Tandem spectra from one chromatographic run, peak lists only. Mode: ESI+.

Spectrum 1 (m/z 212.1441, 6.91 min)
INTENSE: 94.034 / 107.000 / 120.083 / 173.080 / 181.137 / 195.102 / 195.127 / 195.170 / 203.138 / 204.045 / 212.145
MODERATE: 134.977 / 173.009 / 173.784 / 191.209 / 196.023 / 204.160

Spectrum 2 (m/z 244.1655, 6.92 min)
INTENSE: 185.129 / 194.134 / 203.138 / 212.148 / 221.149
MODERATE: 84.055 / 176.123 / 183.051 / 184.113 / 186.116 / 195.137 / 201.115 / 218.130 / 219.031 / 223.764 / 224.151 / 227.077 / 233.160

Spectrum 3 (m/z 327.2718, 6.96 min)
INTENSE: 327.272
MODERATE: 95.014 / 95.034 / 125.136 / 127.115 / 133.086 / 167.178 / 194.137 / 223.144 / 249.260 / 279.104 / 297.235 / 299.246 / 309.265 / 310.309 / 311.324 / 321.276
FAINT: 253.295

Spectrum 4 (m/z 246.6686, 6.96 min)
INTENSE: 203.138 / 212.145 / 221.149
MODERATE: 97.104 / 100.974 / 176.122 / 185.128 / 194.135 / 204.140 / 213.146 / 222.147 / 245.100
FAINT: 176.215 / 180.119 / 185.227 / 207.140 / 211.081 / 219.072

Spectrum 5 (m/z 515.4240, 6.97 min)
INTENSE: 350.780 / 359.278 / 359.782 / 368.290 / 368.790 / 515.430
MODERATE: 215.133 / 242.148 / 289.095 / 341.271 / 341.772 / 350.273 / 359.420 / 369.284 / 370.290 / 377.313 / 387.266 / 513.375

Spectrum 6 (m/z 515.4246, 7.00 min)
INTENSE: 331.301 / 350.274 / 359.283 / 359.787 / 368.285 / 368.788 / 515.427
MODERATE: 174.954 / 176.125 / 221.143 / 223.124 / 341.775 / 351.266 / 360.285 / 369.284 / 373.191 / 405.269 / 513.371

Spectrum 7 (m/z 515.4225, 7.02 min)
INTENSE: 242.144 / 350.277 / 359.282 / 359.781 / 368.286 / 368.787 / 515.417
MODERATE: 203.141 / 233.140 / 250.154 / 331.302 / 341.271 / 341.777 / 350.773 / 350.908 / 360.790 / 369.290 / 513.369

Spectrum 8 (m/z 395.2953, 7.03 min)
INTENSE: 353.284 / 395.297
MODERATE: 85.103 / 109.025 / 255.988 / 267.184 / 354.283 / 359.778 / 361.285 / 361.773 / 369.286 / 383.254 / 393.295
FAINT: 137.057 / 177.131 / 286.213 / 369.774 / 393.331

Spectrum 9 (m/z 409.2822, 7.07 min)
INTENSE: 409.282
MODERATE: 90.975 / 154.981 / 156.998 / 167.071 / 172.994 / 224.248 / 245.144 / 253.303 / 257.124 / 317.845 / 367.274 / 369.275 / 379.159 / 391.174 / 392.857 / 407.286 / 407.345

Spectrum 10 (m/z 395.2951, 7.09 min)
INTENSE: 395.294
MODERATE: 353.288 / 354.286 / 355.280 / 360.794 / 361.780 / 369.786
FAINT: 106.073 / 157.014 / 208.117 / 273.076 / 313.222 / 318.201 / 352.779 / 359.177 / 386.876 / 393.262 / 393.313

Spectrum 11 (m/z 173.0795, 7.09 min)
INTENSE: 173.076
MODERATE: 102.064 / 145.070

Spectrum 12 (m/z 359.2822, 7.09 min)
INTENSE: 163.073 / 203.146 / 211.947 / 295.221 / 309.087 / 312.174 / 319.226 / 321.862 / 332.319 / 341.249 / 357.234 / 357.318
MODERATE: 185.109 / 275.111 / 280.934 / 335.312 / 350.391 / 350.946

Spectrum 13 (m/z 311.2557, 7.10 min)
INTENSE: 311.260
MODERATE: 81.072 / 103.083 / 105.052 / 119.085 / 123.116 / 169.164 / 197.125 / 207.172 / 283.180 / 289.249 / 301.190 / 309.282
FAINT: 216.804 / 250.246 / 287.970 / 309.229

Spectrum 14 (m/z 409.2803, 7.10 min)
INTENSE: 156.997 / 172.993 / 359.285 / 407.292 / 409.277
MODERATE: 120.976 / 138.983 / 155.178 / 207.047 / 210.977 / 243.054 / 261.066 / 296.333 / 319.274 / 359.774 / 377.333 / 398.769 / 407.231

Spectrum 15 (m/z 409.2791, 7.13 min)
INTENSE: 172.994 / 409.279
MODERATE: 125.057 / 138.987 / 156.998 / 173.990 / 185.076 / 205.006 / 243.052 / 244.219 / 284.896 / 339.144 / 350.781 / 366.261 / 368.283 / 376.306 / 399.272 / 407.297

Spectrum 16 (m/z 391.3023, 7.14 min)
INTENSE: 350.279 / 359.280 / 368.286 / 368.789
MODERATE: 194.134 / 203.141 / 212.139 / 215.130 / 221.152 / 224.137 / 233.141 / 242.144 / 307.105 / 350.777 / 353.283 / 359.785 / 369.282 / 369.787

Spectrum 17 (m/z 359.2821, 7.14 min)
INTENSE: 107.070 / 153.163 / 161.099 / 189.219 / 203.142 / 243.111 / 281.341 / 321.859 / 328.918 / 333.747 / 341.245 / 359.282
MODERATE: 239.228 / 276.881 / 311.193 / 329.186 / 352.277 / 357.218

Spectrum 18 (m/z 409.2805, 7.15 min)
INTENSE: 172.990 / 359.280 / 409.281
MODERATE: 157.000 / 171.014 / 172.021 / 212.954 / 222.129 / 224.141 / 251.133 / 319.255 / 341.285 / 350.904 / 368.284 / 368.868 / 388.271 / 397.784 / 407.301

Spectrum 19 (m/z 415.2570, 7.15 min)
INTENSE: 175.968 / 215.255 / 305.259 / 350.779 / 388.261 / 405.271 / 413.279 / 415.253
MODERATE: 212.925 / 252.180 / 283.183 / 293.073 / 338.864 / 350.846 / 359.433 / 373.867 / 386.885 / 413.243

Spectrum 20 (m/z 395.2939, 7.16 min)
INTENSE: 353.285 / 395.298
MODERATE: 177.173 / 205.141 / 250.143 / 311.232 / 329.170 / 354.284 / 369.288 / 373.307 / 375.175
FAINT: 248.102 / 324.085 / 350.318 / 351.786 / 359.294 / 361.781 / 393.253

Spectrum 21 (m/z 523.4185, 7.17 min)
INTENSE: 197.091 / 245.238 / 254.188 / 293.806 / 302.110 / 349.307 / 351.833 / 357.762 / 358.269 / 376.268 / 387.258 / 403.250 / 437.275 / 498.489 / 507.501 / 509.337 / 521.340 / 521.382

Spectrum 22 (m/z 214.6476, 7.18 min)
INTENSE: 115.006 / 132.085 / 152.978 / 168.958 / 172.128 / 173.080 / 174.973 / 176.120 / 197.071 / 203.135 / 204.255 / 212.152 / 213.045 / 213.104
MODERATE: 184.109 / 190.151

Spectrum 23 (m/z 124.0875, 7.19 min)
INTENSE: 124.087
MODERATE: 122.983 / 123.031

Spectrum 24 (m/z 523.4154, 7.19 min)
INTENSE: 192.117 / 206.126 / 214.117 / 241.142 / 250.146 / 269.141 / 326.064 / 327.273 / 357.264 / 358.267 / 359.376 / 359.396 / 367.264 / 387.264 / 388.274 / 406.264 / 433.433 / 521.359

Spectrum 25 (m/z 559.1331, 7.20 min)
INTENSE: 559.132
MODERATE: 181.122 / 199.071 / 251.912 / 261.070 / 271.019 / 277.219 / 300.089 / 302.065 / 305.242 / 307.264 / 327.271 / 375.103 / 379.252 / 390.891 / 517.167 / 556.355 / 557.329

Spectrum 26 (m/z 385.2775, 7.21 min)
INTENSE: 143.012 / 157.030 / 177.128 / 192.118 / 229.129 / 241.137 / 250.130 / 251.116 / 259.127 / 361.311 / 373.299 / 383.267 / 385.278
MODERATE: 189.062 / 211.125 / 249.097 / 348.358 / 383.350

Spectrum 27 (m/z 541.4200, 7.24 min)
INTENSE: 229.137 / 385.274 / 385.779 / 539.315
MODERATE: 177.124 / 211.124 / 234.100 / 241.121 / 242.141 / 250.137 / 369.255 / 373.186 / 376.767 / 386.295 / 387.268 / 538.351 / 538.564 / 541.421

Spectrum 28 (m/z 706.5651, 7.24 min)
INTENSE: 359.281 / 365.774 / 369.242 / 377.269 / 377.778 / 381.280 / 383.447 / 385.278 / 385.775 / 421.240 / 515.413 / 515.932 / 523.900 / 704.543
MODERATE: 368.290 / 376.764 / 416.800 / 524.405

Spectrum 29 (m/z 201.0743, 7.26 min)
INTENSE: 201.074
MODERATE: 132.052

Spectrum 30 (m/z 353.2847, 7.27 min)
INTENSE: 331.302 / 353.283
MODERATE: 117.074 / 147.085 / 313.293 / 332.305 / 349.312
FAINT: 91.050 / 113.049 / 121.068 / 131.093 / 135.108 / 145.119 / 314.296 / 331.240 / 331.378 / 333.296 / 350.316

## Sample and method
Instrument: maXis
Run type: blank
Method: C18 reverse phase, ESI positive, maXis
Dataset: Shiseido skin samples
